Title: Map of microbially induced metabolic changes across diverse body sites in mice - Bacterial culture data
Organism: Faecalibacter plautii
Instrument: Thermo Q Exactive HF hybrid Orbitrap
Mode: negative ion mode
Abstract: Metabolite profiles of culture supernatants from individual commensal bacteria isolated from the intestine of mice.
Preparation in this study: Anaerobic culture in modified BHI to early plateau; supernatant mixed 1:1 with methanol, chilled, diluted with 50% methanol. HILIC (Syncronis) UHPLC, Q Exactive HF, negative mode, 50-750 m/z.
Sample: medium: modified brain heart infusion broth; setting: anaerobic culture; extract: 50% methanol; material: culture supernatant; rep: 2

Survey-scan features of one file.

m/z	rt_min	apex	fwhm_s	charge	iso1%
100.914	0.98	2.4e4	11	-	-
194.905	0.98	2.2e4	11	-	-
255.790	0.98	2.0e4	7	-	-
232.824	0.98	1.8e4	13	-	-
124.040	0.98	1.7e4	6	-	-
201.957	0.98	1.3e4	8	-	-
255.821	0.98	1.2e4	13	-	-
237.816	0.98	1.2e4	8	-	-
153.868	0.99	6.9e4	8	-	-
155.865	0.99	4.6e4	7	-	-
235.819	0.99	4.6e4	8	-	-
101.024	0.99	4.2e4	5	-	-
207.050	0.99	4.0e4	6	-	-
110.998	0.99	2.6e4	5	-	-
330.103	0.99	2.1e4	14	-	-
132.900	0.99	2.0e4	20	-	-
144.890	0.99	1.4e4	7	-	-
257.818	0.99	1.3e4	12	-	-
146.927	1.02	2.0e4	10	-	-
176.874	1.02	1.3e4	6	-	-
163.897	1.03	3.8e4	9	-	-
118.926	1.03	1.2e4	12	-	-
119.907	1.04	2.0e4	8	-	-
173.925	1.05	1.1e5	17	-	-
188.985	1.05	6.8e4	7	1	6
203.001	1.05	4.6e4	7	1	8
118.004	1.05	4.6e4	6	-	-
129.936	1.05	3.0e4	11	-	-
212.936	1.05	1.8e4	39	-	-
93.009	1.05	1.4e4	12	-	-
155.873	1.07	5.7e4	11	-	-
169.833	1.07	4.9e4	32	-	-
224.802	1.07	4.2e4	12	-	-
136.862	1.07	2.9e4	11	-	-
100.914	1.07	2.9e4	23	-	-
157.872	1.07	2.3e4	10	-	-
171.831	1.07	2.2e4	30	-	-
157.871	1.07	1.8e4	11	-	-
226.801	1.07	1.3e4	13	-	-
244.003	1.07	1.1e4	25	-	-
132.867	1.08	1.0e5	14	-	-
167.836	1.08	5.7e4	31	-	-
134.865	1.08	4.4e4	14	-	-
169.834	1.08	2.2e4	31	-	-
359.032	1.08	2.0e4	6	1	15
247.809	1.08	1.4e4	13	-	-
259.107	1.08	1.2e4	6	1	17
179.055	1.09	7.5e4	9	1	6
134.864	1.09	6.5e4	16	-	-
112.017	1.09	3.2e4	12	-	-
100.926	1.09	1.8e4	3	-	-
189.040	1.09	1.2e4	15	-	-
174.925	1.09	1.2e4	20	-	-
174.957	1.09	1.1e4	12	-	-
115.040	1.11	2.2e4	9	-	-
171.830	1.11	1.4e4	32	-	-
94.004	1.12	6.3e4	12	-	-
179.007	1.12	1.6e4	13	-	-
111.041	1.13	2.6e4	11	-	-
100.926	1.13	2.5e4	6	-	-
110.998	1.13	2.5e4	8	-	-
215.972	1.13	1.5e4	8	-	-
290.175	1.13	1.4e4	12	1	19
90.009	1.14	5.8e4	4	-	-
186.113	1.14	5.3e4	10	1	10
428.184	1.14	3.4e4	13	1	21
73.029	1.14	1.4e4	10	-	-
148.952	1.16	6.6e4	51	-	-
151.947	1.18	1.6e4	20	-	-
133.050	1.18	1.2e4	10	-	-
146.927	1.19	1.7e4	5	-	-
100.926	1.21	2.6e4	11	-	-
131.034	1.22	5.7e4	11	-	-
161.045	1.22	3.9e4	13	1	5
143.034	1.22	1.8e4	8	-	-
276.123	1.22	1.2e4	8	-	-
172.097	1.22	1.1e4	12	-	-
83.025	1.26	4.7e4	10	-	-
207.050	1.28	6.7e4	13	-	-
262.144	1.28	4.0e4	8	1	15
194.045	1.28	1.1e4	5	-	-
146.927	1.29	1.7e4	5	-	-
412.052	1.29	1.1e4	11	-	-
244.920	1.29	1.1e4	8	-	-
84.009	1.31	2.8e4	17	-	-
212.038	1.31	1.5e4	8	-	-
144.996	1.31	1.4e4	7	-	-
328.809	1.32	4.8e4	32	1	20
100.926	1.32	1.9e4	3	-	-
186.022	1.35	7.4e4	7	1	8
142.033	1.35	7.1e4	6	1	8
241.107	1.35	1.5e4	19	1	16
111.045	1.35	1.3e4	8	-	-
108.045	1.36	1.6e4	6	-	-
142.087	1.37	4.9e4	7	1	6
84.009	1.37	3.4e4	4	-	-
146.927	1.37	1.7e4	4	-	-
100.926	1.37	1.5e4	3	-	-
212.092	1.38	1.4e4	9	-	-
158.082	1.41	4.3e4	9	-	-
344.124	1.41	2.4e4	42	-	-
125.060	1.41	1.1e4	7	-	-
241.028	1.42	1.2e4	7	-	-
84.009	1.43	4.1e4	4	-	-
172.061	1.43	1.6e4	7	-	-
83.025	1.46	4.9e4	7	-	-
114.056	1.47	5.8e4	6	1	4
184.007	1.47	1.1e4	5	-	-
281.123	1.48	5.3e4	17	-	-
154.050	1.50	4.1e4	11	-	-
100.926	1.51	1.9e4	10	-	-
305.113	1.51	1.2e4	17	-	-
297.133	1.52	3.3e4	28	1	19
218.048	1.52	3.2e4	8	1	10
195.811	1.52	1.8e4	51	-	-
238.107	1.52	1.3e4	14	-	-
130.050	1.52	1.3e4	22	-	-
302.100	1.52	1.2e4	8	-	-
259.107	1.53	3.2e4	16	1	15
146.927	1.53	1.7e4	6	-	-
333.110	1.53	1.5e4	27	-	-
221.044	1.56	1.4e4	10	1	15
204.040	1.57	3.8e4	8	1	8
75.008	1.57	1.5e4	5	-	-
306.093	1.59	3.7e4	24	-	-
382.197	1.59	1.6e4	12	1	25
246.846	1.59	1.2e4	17	-	-
144.955	1.60	1.1e4	19	-	-
257.113	1.62	1.5e4	13	1	16
237.978	1.64	3.5e4	5	-	-
269.916	1.65	1.6e4	5	-	-
130.087	1.66	2.4e4	11	-	-
184.097	1.67	8.3e4	8	1	9
100.926	1.67	1.7e4	10	-	-
116.035	1.67	1.7e4	4	-	-
83.025	1.69	6.1e4	28	-	-
93.009	1.69	2.9e4	17	-	-
101.006	1.70	7.7e4	7	1	3
332.847	1.70	2.8e4	7	1	10
115.944	1.70	2.2e4	20	-	-
146.927	1.70	1.8e4	5	-	-
204.069	1.70	1.6e4	9	-	-
257.149	1.70	1.3e4	17	-	-
300.934	1.70	1.1e4	7	-	-
345.111	1.70	1.1e4	6	-	-
184.061	1.71	4.5e4	8	1	6
202.108	1.71	3.3e4	10	1	10
196.004	1.71	2.9e4	6	-	-
100.914	1.71	2.5e4	16	-	-
290.905	1.71	2.2e4	6	1	13
115.897	1.71	2.2e4	20	-	-
345.020	1.71	2.0e4	5	-	-
257.023	1.71	1.8e4	5	-	-
470.147	1.71	1.7e4	8	1	30
279.023	1.71	1.2e4	5	-	-
295.929	1.71	1.2e4	7	-	-
272.932	1.71	1.1e4	7	-	-
367.002	1.71	1.1e4	5	-	-
131.034	1.74	8.1e4	15	-	-
105.989	1.75	7.4e4	23	-	-
115.897	1.75	2.0e4	15	-	-
268.025	1.75	1.5e4	8	-	-
100.926	1.75	1.5e4	9	-	-
116.995	1.76	1.8e4	9	-	-
100.914	1.77	2.2e4	12	-	-
98.024	1.80	2.8e4	10	-	-
117.042	1.80	2.0e4	13	-	-
146.927	1.80	1.5e4	5	-	-
172.061	1.80	1.2e4	16	-	-
201.087	1.81	1.1e4	10	-	-
216.943	1.83	1.1e5	12	1	4
215.037	1.83	2.0e4	30	-	-
279.856	1.83	1.5e4	11	-	-
99.008	1.84	6.5e4	14	-	-
100.926	1.84	1.7e4	3	-	-
146.927	1.84	1.6e4	5	-	-
277.859	1.84	1.6e4	11	-	-
382.149	1.84	1.2e4	12	-	-
227.012	1.85	5.0e4	8	1	9
199.941	1.86	3.2e4	12	-	-
224.017	1.86	1.1e4	12	-	-
153.868	1.88	5.7e4	28	-	-
257.027	1.88	3.6e4	11	1	10
100.040	1.88	2.6e4	4	-	-
235.917	1.88	2.4e4	11	-	-
284.931	1.88	2.1e4	13	1	14
100.914	1.88	2.0e4	20	-	-
116.995	1.88	2.0e4	11	-	-
144.030	1.89	5.5e4	8	-	-
133.050	1.89	4.1e4	12	-	-
139.001	1.89	3.7e4	13	-	-
155.865	1.89	3.5e4	30	-	-
226.071	1.90	1.0e5	8	1	10
185.006	1.90	3.1e4	13	-	-
146.927	1.93	1.3e4	5	-	-
93.009	1.94	1.3e4	5	-	-
144.066	2.00	9.7e4	15	1	5
75.008	2.00	3.5e4	9	-	-
527.249	2.00	3.0e4	20	1	31
188.092	2.00	1.1e4	11	-	-
177.040	2.02	1.2e4	9	-	-
100.926	2.04	1.5e4	5	-	-
117.919	2.05	6.9e4	48	-	-
163.060	2.05	1.2e4	55	-	-
202.907	2.08	2.3e4	52	-	-
139.944	2.09	3.5e4	23	-	-
230.102	2.09	2.9e4	11	1	11
100.926	2.09	1.7e4	14	-	-
212.936	2.09	1.5e4	43	-	-
251.947	2.09	1.4e4	27	-	-
84.990	2.09	1.4e4	33	-	-
227.103	2.10	4.0e4	15	1	11
146.927	2.10	1.5e4	10	-	-
211.071	2.10	1.3e4	13	-	-
209.066	2.10	1.3e4	21	-	-
226.119	2.12	9.3e4	26	1	10
187.072	2.12	1.3e4	8	-	-
195.050	2.14	1.7e4	22	-	-
212.055	2.17	2.8e4	9	1	11
192.066	2.20	4.3e4	10	1	11
190.050	2.22	2.6e4	10	-	-
149.045	2.22	1.6e4	30	-	-
146.927	2.22	1.4e4	7	-	-
357.165	2.23	1.4e4	17	-	-
452.213	2.26	2.0e4	14	1	24
332.085	2.26	1.7e4	21	-	-
166.054	2.27	3.2e4	70	-	-
100.926	2.28	1.7e4	10	-	-
119.034	2.29	2.2e4	15	-	-
309.048	2.29	1.1e4	15	-	-
309.105	2.31	2.2e4	25	-	-
310.103	2.31	2.0e4	17	-	-
100.914	2.31	1.8e4	12	-	-
146.927	2.31	1.5e4	5	-	-
261.063	2.31	1.2e4	17	-	-
224.092	2.31	1.1e4	17	-	-
273.123	2.32	9.4e4	14	1	15
451.181	2.32	9.4e4	11	1	21
293.074	2.32	6.3e4	18	1	12
325.012	2.32	3.0e4	14	1	11
117.055	2.32	2.9e4	9	-	-
259.074	2.32	2.6e4	17	1	16
473.163	2.32	1.8e4	12	1	23
467.213	2.33	7.5e4	13	1	27
326.134	2.33	2.2e4	22	1	17
226.084	2.33	1.9e4	15	-	-
483.244	2.33	1.9e4	14	-	-
181.097	2.33	1.7e4	14	-	-
489.194	2.33	1.6e4	13	1	25
275.102	2.33	1.5e4	17	-	-
341.043	2.33	1.1e4	15	1	18
171.040	2.34	1.5e4	15	-	-
225.025	2.34	1.5e4	14	1	11
141.019	2.36	2.3e4	8	-	-
225.149	2.36	1.3e4	14	-	-
348.116	2.37	1.2e4	24	-	-
100.914	2.38	1.7e4	19	-	-
225.024	2.38	1.2e4	15	-	-
277.095	2.38	1.2e4	4	-	-
117.055	2.39	3.3e4	5	-	-
83.025	2.42	5.6e4	29	-	-
115.897	2.43	1.5e4	20	-	-
100.926	2.47	1.7e4	8	-	-
343.149	2.48	6.7e4	15	1	17
146.927	2.48	1.5e4	10	-	-
100.926	2.52	1.4e4	3	-	-
146.927	2.55	1.4e4	11	-	-
84.990	2.56	1.6e4	23	-	-
287.124	2.61	1.1e4	17	1	18
139.944	2.62	4.5e4	23	-	-
115.897	2.63	1.5e4	13	-	-
88.040	2.66	7.6e4	14	-	-
192.066	2.68	1.0e5	17	1	9
281.086	2.70	6.1e4	14	1	12
131.054	2.70	1.7e4	13	-	-
229.118	2.70	1.4e4	18	-	-
115.897	2.70	1.4e4	23	-	-
142.050	2.70	1.4e4	36	-	-
117.055	2.71	6.2e4	24	-	-
275.069	2.72	1.5e4	14	-	-
260.103	2.75	1.4e4	30	1	19
235.081	2.75	1.2e4	15	-	-
89.008	2.76	1.8e4	4	-	-
190.017	2.79	5.0e4	13	-	-
89.008	2.79	2.7e4	5	-	-
117.919	2.80	5.3e4	3	-	-
89.040	2.80	3.0e4	5	-	-
100.926	2.80	1.5e4	5	-	-
112.040	2.80	1.4e4	13	-	-
325.112	2.80	1.2e4	16	-	-
89.040	2.82	4.2e4	4	-	-
100.914	2.82	1.5e4	14	-	-
89.041	2.82	1.1e4	3	-	-
89.008	2.84	5.0e4	3	-	-
197.056	2.85	8.1e4	9	1	8
83.025	2.85	7.0e4	26	-	-
89.040	2.86	4.9e4	4	-	-
198.022	2.86	3.0e4	4	-	-
216.087	2.86	2.7e4	13	1	10
221.949	2.86	1.8e4	14	-	-
89.017	2.86	1.1e4	6	-	-
89.040	2.87	5.1e4	3	-	-
161.045	2.87	3.9e4	17	1	7
197.056	2.89	8.7e4	4	1	7
155.873	2.89	3.0e4	21	-	-
157.872	2.89	1.1e4	9	-	-
89.040	2.90	6.0e4	2	-	-
244.027	2.90	2.1e4	12	-	-
313.049	2.90	1.6e4	13	-	-
260.078	2.90	1.4e4	22	-	-
184.043	2.90	1.4e4	13	-	-
119.034	2.91	1.4e4	12	-	-
176.038	2.92	8.7e4	14	-	-
89.017	2.92	1.3e4	4	-	-
83.025	2.94	8.4e4	7	-	-
89.008	2.94	7.6e4	8	-	-
116.035	2.94	4.5e4	13	-	-
89.031	2.94	1.4e4	4	-	-
89.040	2.95	7.4e4	4	-	-
89.018	2.95	1.5e4	4	-	-
89.018	2.97	1.3e4	4	-	-
89.018	2.97	1.3e4	8	-	-
89.008	2.99	8.9e4	4	-	-
100.914	2.99	1.4e4	10	-	-
89.019	2.99	1.3e4	8	-	-
89.019	3.00	1.3e4	4	-	-
105.960	3.01	9.5e4	78	-	-
89.040	3.01	9.4e4	3	-	-
188.056	3.01	6.9e4	13	1	8
188.092	3.01	4.6e4	16	-	-
89.008	3.01	4.0e4	3	-	-
155.951	3.01	1.9e4	17	-	-
89.031	3.01	1.4e4	7	-	-
182.045	3.02	1.5e4	19	-	-
89.040	3.04	8.0e4	3	-	-
89.030	3.04	2.0e4	9	-	-
89.018	3.04	2.0e4	4	-	-
89.008	3.05	6.4e4	3	-	-
116.035	3.05	3.7e4	15	-	-
100.926	3.05	2.2e4	4	-	-
89.040	3.06	9.4e4	3	-	-
83.025	3.06	8.1e4	6	-	-
155.939	3.06	1.2e4	96	-	-
89.009	3.07	9.4e4	3	1	4
89.019	3.07	2.1e4	5	-	-
100.914	3.08	1.4e4	11	-	-
244.075	3.10	2.4e4	31	-	-
89.008	3.11	9.7e4	3	1	4
89.018	3.12	1.7e4	5	-	-
89.017	3.12	1.5e4	4	-	-
89.040	3.13	8.8e4	3	-	-
89.040	3.16	1.1e5	2	-	-
186.954	3.16	2.0e4	18	-	-
89.009	3.17	1.1e5	4	-	-
89.039	3.17	9.5e4	4	-	-
102.932	3.17	6.0e4	6	-	-
109.933	3.17	1.1e4	92	-	-
138.019	3.18	3.0e4	9	-	-
100.952	3.18	1.6e4	7	1	13
106.041	3.18	1.3e4	38	-	-
160.061	3.19	2.4e4	14	-	-
312.119	3.20	5.2e4	7	1	13
339.116	3.20	3.3e4	7	-	-
334.101	3.20	3.2e4	6	1	17
144.990	3.20	1.2e4	5	-	-
249.084	3.20	1.1e4	7	-	-
217.011	3.21	6.6e4	6	-	-
117.055	3.21	5.2e4	7	-	-
196.022	3.21	3.5e4	8	-	-
186.954	3.21	2.6e4	3	-	-
295.090	3.21	2.5e4	6	-	-
183.113	3.21	1.5e4	7	-	-
147.029	3.21	1.2e4	9	-	-
455.213	3.21	1.2e4	7	-	-
240.977	3.21	1.1e4	24	-	-
215.103	3.21	1.1e4	19	-	-
137.024	3.21	1.1e4	8	-	-
228.100	3.21	1.1e4	7	-	-
87.008	3.23	6.8e4	29	-	-
124.001	3.23	5.4e4	4	-	-
190.949	3.23	2.1e4	4	-	-
234.975	3.23	1.5e4	5	-	-
269.024	3.23	1.2e4	10	-	-
280.980	3.23	1.1e4	5	-	-
155.951	3.24	5.0e4	6	-	-
169.025	3.24	4.7e4	6	-	-
111.019	3.24	3.7e4	7	-	-
172.985	3.24	2.8e4	7	-	-
191.007	3.24	1.7e4	5	-	-
244.849	3.24	1.5e4	5	-	-
88.800	3.24	1.5e4	5	-	-
133.014	3.24	1.2e4	7	-	-
285.061	3.24	1.2e4	6	-	-
69.009	3.24	1.2e4	7	-	-
152.032	3.24	1.1e4	7	-	-
110.035	3.25	3.9e4	10	-	-
136.051	3.25	2.2e4	8	-	-
280.079	3.25	2.1e4	7	-	-
191.019	3.25	1.2e4	7	-	-
189.949	3.26	8.3e4	19	1	13
